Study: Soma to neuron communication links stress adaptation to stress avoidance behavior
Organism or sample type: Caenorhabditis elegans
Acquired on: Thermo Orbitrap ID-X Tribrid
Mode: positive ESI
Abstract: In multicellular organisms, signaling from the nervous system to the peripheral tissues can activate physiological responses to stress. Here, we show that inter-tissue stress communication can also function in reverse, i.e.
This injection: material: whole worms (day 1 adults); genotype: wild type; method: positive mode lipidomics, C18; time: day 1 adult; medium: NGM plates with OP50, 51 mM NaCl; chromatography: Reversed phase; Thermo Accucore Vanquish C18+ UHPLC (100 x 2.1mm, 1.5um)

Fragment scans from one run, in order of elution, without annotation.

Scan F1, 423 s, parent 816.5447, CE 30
125.000: 4; 184.073: 100; 185.077: 13; 624.072: 4

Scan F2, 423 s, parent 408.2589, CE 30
58.568: 90; 74.426: 84; 88.854: 95; 100.954: 100

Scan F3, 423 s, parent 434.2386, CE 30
123.072: 100; 140.995: 75; 166.872: 74; 222.896: 72

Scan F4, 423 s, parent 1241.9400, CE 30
147.003: 6; 156.158: 6; 184.073: 100; 409.827: 6; 476.826: 6; 592.898: 6; 752.111: 7; 997.369: 7; 1029.968: 8

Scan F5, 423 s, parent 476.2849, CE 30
79.418: 78; 141.511: 83; 187.606: 92; 189.318: 79; 246.384: 100; 357.147: 85; 454.591: 84

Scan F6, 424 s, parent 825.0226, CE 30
146.982: 65; 184.073: 17; 487.222: 4; 619.473: 6; 641.454: 100; 642.457: 43; 765.446: 20; 766.450: 10

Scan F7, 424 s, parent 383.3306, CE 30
65.279: 25; 66.495: 25; 80.457: 25; 100.750: 29; 209.737: 28; 383.329: 100

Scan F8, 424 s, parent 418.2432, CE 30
141.755: 100; 248.241: 85; 353.044: 95

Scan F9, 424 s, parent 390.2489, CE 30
98.914: 13; 113.860: 12; 149.023: 100; 362.291: 14

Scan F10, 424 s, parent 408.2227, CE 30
53.671: 93; 80.366: 91; 85.460: 100; 85.862: 96; 94.160: 90; 104.553: 88; 122.451: 96

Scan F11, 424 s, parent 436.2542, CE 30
83.014: 39; 104.947: 44; 139.984: 48; 149.023: 100; 217.850: 39; 269.337: 47; 379.747: 48

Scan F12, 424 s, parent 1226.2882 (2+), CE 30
184.074: 8; 641.454: 100; 641.576: 8; 642.456: 53; 643.461: 9; 765.448: 39; 766.445: 27; 767.450: 8; 824.520: 49; 825.517: 32; 826.529: 9; 872.032: 6

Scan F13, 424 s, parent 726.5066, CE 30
85.027: 11; 112.999: 13; 130.153: 12; 184.073: 100

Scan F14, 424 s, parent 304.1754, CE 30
59.921: 82; 69.929: 87; 112.892: 97; 174.152: 100; 241.048: 89

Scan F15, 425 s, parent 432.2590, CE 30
54.355: 100; 62.583: 98; 119.085: 98; 356.863: 99

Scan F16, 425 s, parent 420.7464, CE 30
78.102: 54; 234.208: 55; 281.328: 58; 341.178: 100

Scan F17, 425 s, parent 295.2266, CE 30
52.890: 78; 56.818: 86; 148.499: 97; 245.423: 100

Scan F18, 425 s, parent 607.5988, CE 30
184.075: 100; 357.193: 72

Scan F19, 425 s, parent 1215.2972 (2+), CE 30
184.073: 100; 500.310: 8; 524.312: 16; 619.475: 5; 641.456: 22; 642.456: 19; 765.447: 10; 766.452: 7; 802.540: 8; 803.542: 7; 824.520: 17; 825.524: 12; 995.880: 4; 1076.157: 5

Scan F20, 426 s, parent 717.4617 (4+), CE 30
202.109: 32; 216.123: 23; 284.187: 24; 285.183: 21; 426.995: 20; 476.820: 25; 485.283: 21; 601.063: 22; 717.456: 100; 1389.958: 19; 1543.849: 19; 1934.074: 20; 2193.998: 22

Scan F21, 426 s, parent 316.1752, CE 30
102.092: 100; 124.930: 98; 230.116: 86

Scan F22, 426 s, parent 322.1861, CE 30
56.144: 97; 67.682: 100; 86.605: 89; 107.604: 98; 135.654: 95

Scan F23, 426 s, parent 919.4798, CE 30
104.108: 5; 184.073: 100; 300.015: 11; 301.013: 10; 500.316: 7; 524.314: 10; 802.537: 6

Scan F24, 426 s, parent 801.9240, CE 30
184.073: 100

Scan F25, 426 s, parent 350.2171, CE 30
57.275: 94; 118.715: 100; 129.121: 96; 135.095: 94

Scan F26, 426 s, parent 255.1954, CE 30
82.029: 84; 88.535: 100; 125.109: 93

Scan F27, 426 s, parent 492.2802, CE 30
58.049: 86; 73.061: 90; 109.390: 89; 119.201: 89; 124.468: 92; 351.146: 100

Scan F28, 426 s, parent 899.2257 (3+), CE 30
202.107: 24; 216.123: 100; 432.776: 14; 533.330: 24; 533.833: 23; 899.229: 60; 1199.730: 21; 1200.247: 18

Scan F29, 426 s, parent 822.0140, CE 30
86.096: 5; 184.073: 100

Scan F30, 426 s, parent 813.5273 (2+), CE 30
184.073: 100; 185.077: 7
